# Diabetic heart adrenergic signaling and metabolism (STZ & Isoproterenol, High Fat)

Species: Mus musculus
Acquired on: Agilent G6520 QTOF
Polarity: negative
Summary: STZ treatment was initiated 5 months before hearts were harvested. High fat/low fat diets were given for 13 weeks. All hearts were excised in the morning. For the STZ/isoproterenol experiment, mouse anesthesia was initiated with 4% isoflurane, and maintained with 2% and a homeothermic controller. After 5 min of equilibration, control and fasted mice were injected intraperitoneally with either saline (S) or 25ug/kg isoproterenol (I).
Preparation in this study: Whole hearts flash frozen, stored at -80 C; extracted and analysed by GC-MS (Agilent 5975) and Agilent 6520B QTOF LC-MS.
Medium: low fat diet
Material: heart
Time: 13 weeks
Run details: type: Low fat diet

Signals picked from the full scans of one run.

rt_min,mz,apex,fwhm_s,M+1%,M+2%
19.43,168.978,1.5e3,8,-,-
19.43,415.031,1.1e3,8,-,-
19.43,410.955,9.8e2,10,-,-
19.45,587.097,1.2e3,5,-,-
19.45,252.948,1.1e3,8,-,-
19.45,152.991,9.6e2,11,-,-
19.45,405.929,8.8e2,8,-,-
19.45,250.962,8.1e2,5,-,-
19.45,305.037,7.8e2,16,-,-
19.46,300.043,3.3e3,11,15,-
19.46,351.047,1.9e3,10,-,-
19.46,194.906,1.6e3,10,-,-
19.46,334.941,1.3e3,11,-,-
19.46,1035.981,1.0e3,11,-,-
19.48,364.996,3.8e3,8,-,-
19.48,290.935,2.3e3,10,-,-
19.48,529.092,2.2e3,10,26,-
19.48,230.957,1.7e3,11,-,-
19.48,380.964,1.4e3,8,-,-
19.48,366.958,1.4e3,7,-,-
19.48,244.932,1.2e3,8,-,-
19.48,1035.994,8.8e2,8,-,-
19.48,368.908,8.5e2,8,-,-
19.48,308.943,8.2e2,10,-,-
19.50,404.931,4.0e3,11,-,-
19.50,208.947,2.9e3,6,-,-
19.50,464.901,1.5e3,9,24,-
19.50,274.976,1.1e3,12,-,-
19.50,478.079,9.5e2,10,-,-
19.51,822.089,1.5e3,12,37,-
19.51,321.046,1.1e3,8,-,-
19.53,437.050,2.0e3,11,-,-
19.53,321.041,1.7e3,7,-,-
19.53,264.032,9.0e2,5,-,-
19.53,453.011,8.4e2,13,-,-
19.55,129.021,1.2e3,11,-,-
19.56,431.027,3.2e3,12,13,-
19.56,207.065,2.0e3,83,-,-
19.56,391.565,1.8e3,11,-,-
19.56,231.014,1.0e3,11,-,-
19.58,435.056,2.4e3,13,26,-
19.58,111.007,1.5e3,6,-,-
19.58,336.992,1.3e3,11,-,-
19.58,414.970,1.2e3,13,-,-
19.58,116.953,1.2e3,12,-,-
19.58,318.973,9.8e2,12,-,-
19.58,495.053,8.8e2,7,-,-
19.58,390.246,8.2e2,43,-,-
19.60,489.032,3.2e3,9,22,-
19.60,519.042,1.9e3,7,-,-
19.60,316.976,1.5e3,11,-,-
19.60,511.015,1.0e3,9,-,-
19.60,489.274,9.1e2,11,-,-
19.61,316.972,1.8e3,10,-,-
19.61,160.958,9.6e2,20,-,-
19.63,286.959,2.4e3,13,-,-
19.63,194.904,2.0e3,11,-,-
19.63,198.994,1.8e3,8,-,-
19.63,481.029,1.2e3,5,-,-
19.63,302.935,9.4e2,8,-,-
19.63,168.986,7.8e2,17,-,-
19.65,174.951,1.2e3,24,-,-
19.65,272.879,1.2e3,39,-,-
19.65,287.909,9.0e2,12,-,-
19.66,364.885,1.2e3,11,-,-
19.66,310.898,1.1e3,26,-,-
19.66,256.231,9.7e2,28,-,-
19.68,214.911,1.3e3,15,-,-
19.70,206.064,1.4e3,11,-,-
19.70,356.985,1.2e3,10,-,-
19.70,461.267,1.2e3,9,-,-
19.71,134.044,2.0e3,11,-,-
19.71,110.983,1.1e3,6,-,-
19.71,295.090,9.7e2,20,-,-
19.73,266.935,2.9e3,7,-,-
19.73,188.958,8.9e2,4,-,-
19.73,259.917,8.2e2,8,-,-
19.73,434.288,8.0e2,49,-,-
19.75,435.058,2.5e3,24,23,-
19.75,134.911,1.8e3,8,-,-
19.75,314.958,1.3e3,9,-,-
19.76,118.940,3.4e3,8,-,-
19.76,664.105,3.3e3,9,29,-
19.76,252.909,2.8e3,6,-,-
19.76,174.945,1.4e3,5,-,-
19.76,1017.943,7.9e2,7,-,-
19.78,288.938,2.6e3,5,-,-
19.78,731.080,1.6e3,7,-,-
19.78,247.042,1.6e3,25,-,-
19.80,513.034,2.8e3,12,28,22
19.80,230.017,2.1e3,16,-,-
19.80,420.986,1.3e3,5,-,-
19.81,236.017,2.2e3,9,-,-
19.81,400.998,2.1e3,9,-,-
19.81,382.978,1.0e3,9,-,-
19.83,258.916,3.6e3,141,-,-
19.83,478.975,3.0e3,7,29,-
19.83,677.078,1.1e3,13,-,-
19.83,396.858,9.7e2,28,-,-
19.83,203.045,9.3e2,8,-,-
19.83,265.033,8.6e2,7,-,-
19.83,116.957,8.1e2,12,-,-
19.85,655.096,3.6e3,13,30,17
19.85,671.069,3.1e3,11,32,-
19.85,345.004,1.8e3,10,-,-
19.85,661.115,1.3e3,12,33,25
19.85,935.165,1.2e3,7,43,-
19.85,338.044,9.8e2,11,-,-
19.85,693.051,8.9e2,9,-,-
19.85,280.015,8.0e2,7,-,-
19.86,272.084,3.6e3,13,20,-
19.86,270.934,1.8e3,8,-,-
19.86,938.978,9.0e2,13,-,-
19.86,143.043,8.6e2,14,-,-
19.86,504.068,8.2e2,12,-,-
19.86,354.037,8.1e2,14,-,-
19.88,171.063,1.8e3,9,-,-
19.88,636.118,8.1e2,8,-,-
19.90,287.944,2.2e3,9,-,-
19.90,257.920,1.1e3,37,-,-
19.90,127.074,9.0e2,10,-,-
19.90,365.917,8.1e2,13,-,-
19.91,366.919,3.1e3,9,27,19
19.91,336.892,2.1e3,61,-,-
19.91,386.025,1.5e3,12,-,-
19.91,444.897,9.5e2,10,-,-
19.91,197.954,8.6e2,31,-,-
19.91,348.909,8.6e2,12,-,-
19.93,198.951,3.2e3,22,-,-
19.93,156.941,8.7e2,25,-,-
19.95,155.944,1.0e3,11,-,-
19.98,455.089,2.6e3,12,-,-
19.98,196.900,1.6e3,35,-,-
19.98,138.938,1.3e3,12,-,-
19.98,274.874,1.1e3,15,-,-
19.98,959.956,9.1e2,210,-,-
19.98,293.885,8.2e2,15,-,-
20.00,310.895,2.1e3,11,22,-
20.00,364.882,1.7e3,12,-,-
20.00,643.103,1.1e3,8,-,-
20.00,449.282,1.1e3,38,-,-
20.00,268.897,8.0e2,16,-,-
20.01,234.918,3.1e3,17,-,-
20.01,214.909,2.0e3,10,-,-
20.01,364.885,1.8e3,8,-,-
20.03,233.920,3.4e3,13,-,-
20.03,292.886,3.0e3,17,-,-
20.03,312.900,1.0e3,34,-,-
20.05,173.954,1.2e3,45,-,-
20.08,259.917,7.9e2,22,-,-
20.11,423.021,1.5e3,11,-,-
20.11,383.052,9.8e2,11,-,-
20.13,230.994,2.2e3,8,-,-
20.13,245.008,1.1e3,11,-,-
20.14,304.056,3.6e3,10,-,-
20.14,419.981,2.7e3,12,-,-
20.14,513.033,2.0e3,10,34,26
20.14,256.231,1.1e3,49,-,-
20.14,200.981,7.9e2,7,-,-
20.16,435.057,2.2e3,9,-,-
20.18,428.043,2.8e3,9,18,-
20.18,513.036,1.7e3,10,38,-
20.18,717.075,1.4e3,12,-,-
20.18,517.021,1.2e3,10,-,-
20.18,527.995,1.1e3,12,-,-
20.18,441.963,1.1e3,10,-,-
20.18,432.014,8.4e2,12,-,-
20.18,959.964,8.4e2,29,-,-
20.19,450.024,3.8e3,12,20,-
20.19,360.068,3.5e3,13,-,-
20.19,1062.144,1.6e3,8,45,-
20.19,653.129,1.6e3,8,-,-
20.19,639.942,1.4e3,9,-,-
20.19,390.013,1.3e3,11,-,-
20.19,737.069,1.3e3,12,39,-
20.19,707.130,1.1e3,9,-,-
20.19,657.954,1.1e3,11,52,-
20.19,432.009,9.9e2,12,-,-
20.19,439.042,9.8e2,10,-,-
20.21,753.064,2.6e3,8,26,-
20.21,426.015,2.0e3,9,-,-
20.21,421.976,1.2e3,11,-,-
20.21,138.977,1.2e3,18,-,-
20.21,701.093,1.1e3,9,-,-
20.21,1040.161,1.0e3,6,-,-
20.23,704.139,3.1e3,9,27,-
20.23,150.977,1.5e3,11,-,-
20.23,581.970,1.4e3,9,-,-
20.23,280.231,1.2e3,67,-,-
20.23,192.987,1.1e3,14,-,-
20.23,372.046,1.1e3,11,-,-
20.23,730.106,1.0e3,10,-,-
20.23,516.043,7.8e2,9,-,-
20.24,604.058,2.4e3,7,31,21
20.24,576.064,1.6e3,11,25,-
20.24,545.946,1.1e3,6,-,-
20.24,835.043,9.2e2,5,-,-
20.26,588.064,2.8e3,10,23,-
20.26,485.981,2.1e3,7,-,-
20.26,813.064,1.3e3,5,36,-
